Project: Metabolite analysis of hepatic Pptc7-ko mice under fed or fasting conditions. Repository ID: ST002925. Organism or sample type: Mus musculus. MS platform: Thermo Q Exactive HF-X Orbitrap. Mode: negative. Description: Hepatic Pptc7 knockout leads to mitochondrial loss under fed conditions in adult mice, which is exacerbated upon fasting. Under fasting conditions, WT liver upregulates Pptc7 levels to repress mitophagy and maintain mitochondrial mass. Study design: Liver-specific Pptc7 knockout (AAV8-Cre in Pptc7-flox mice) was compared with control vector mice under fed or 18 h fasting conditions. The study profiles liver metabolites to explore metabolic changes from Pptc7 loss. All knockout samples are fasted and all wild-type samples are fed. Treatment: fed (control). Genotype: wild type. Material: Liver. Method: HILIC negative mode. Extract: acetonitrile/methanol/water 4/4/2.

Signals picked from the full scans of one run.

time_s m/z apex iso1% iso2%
719 157.576 5.6e5 - -
719 746.851 5.5e5 - -
720 157.475 5.9e5 - -
722 88.039 2.4e6 - -
722 78.958 2.1e6 - -
722 141.046 6.1e5 - -
723 116.024 1.5e6 - -
724 162.939 3.8e6 - -
724 157.026 1.5e6 - -
726 516.951 1.1e6 19 24
726 240.992 9.1e5 - -
726 390.893 5.5e5 19 -
727 418.974 4.0e6 12 16
727 91.029 9.0e5 - -
728 101.023 2.1e6 - -
728 598.954 5.2e5 - -
728 500.977 1.6e6 16 20
728 374.919 7.3e5 - -
728 278.986 6.6e5 - -
729 485.003 2.9e6 15 8
729 140.984 2.5e6 - -
729 178.972 2.4e6 - -
729 360.989 8.8e5 - -
729 239.997 8.6e5 - -
729 582.980 8.1e5 - -
729 298.931 6.5e5 - -
729 376.963 6.3e5 - -
729 141.428 6.3e5 - -
729 456.923 5.0e5 - -
729 140.606 9.3e5 - -
729 141.427 8.9e5 - -
729 276.942 7.0e5 - -
729 222.803 5.0e5 - -
730 116.971 1.1e6 - -
730 122.021 7.4e5 - -
730 127.996 5.3e5 - -
730 469.029 3.0e6 13 -
730 99.005 1.6e6 - -
730 345.015 7.3e5 - -
730 209.004 5.3e5 - -
730 260.975 5.0e5 - -
731 181.009 1.4e6 - -
731 567.006 1.0e6 16 -
731 551.032 9.6e5 15 -
731 263.012 9.3e5 - -
731 440.949 5.5e5 - -
731 282.958 5.3e5 - -
731 434.941 5.1e5 - -
732 141.515 5.3e5 - -
733 358.945 7.2e5 - -
733 194.939 5.8e5 - -
734 140.928 6.6e5 - -
734 114.935 6.4e5 - -
736 148.969 7.0e5 - -
737 88.039 2.5e6 - -
737 147.079 6.0e5 - -
742 387.117 6.1e5 - -
742 76.969 5.5e5 - -
742 88.039 2.0e6 - -
743 116.024 1.1e6 - -
745 101.023 2.5e6 - -
746 204.936 6.6e5 - -
746 221.060 7.7e5 - -
746 84.950 7.2e5 - -
747 330.901 8.0e5 - -
747 141.048 5.5e5 - -
748 202.938 1.7e6 - -
749 253.086 5.6e5 - -
750 130.991 5.1e5 - -
750 88.039 2.2e6 - -
752 114.935 5.4e5 - -
753 95.979 7.3e5 - -
753 123.901 6.0e5 - -
754 127.000 1.2e6 - -
754 76.969 7.0e5 - -
755 141.048 5.9e5 - -
757 101.023 2.3e6 7 -
758 116.024 1.2e6 - -
758 154.876 1.4e6 - -
758 155.124 9.5e5 - -
758 146.849 7.2e5 - -
759 173.103 8.4e5 14 -
759 147.079 5.0e5 - -
759 88.039 2.1e6 7 -
759 155.035 5.0e5 - -
762 174.947 1.8e6 - -
762 96.975 1.2e6 - -
762 133.013 1.7e6 - -
763 73.028 1.0e6 - -
765 140.985 1.1e6 - -
766 99.006 6.0e5 - -
768 101.023 2.2e6 - -
768 141.127 6.5e5 - -
768 141.046 5.9e5 - -
771 124.001 1.1e6 - -
774 78.958 4.2e6 - -
774 222.014 1.9e6 - -
774 217.989 1.9e6 - -
774 295.966 1.5e6 - -
775 141.047 4.9e5 - -
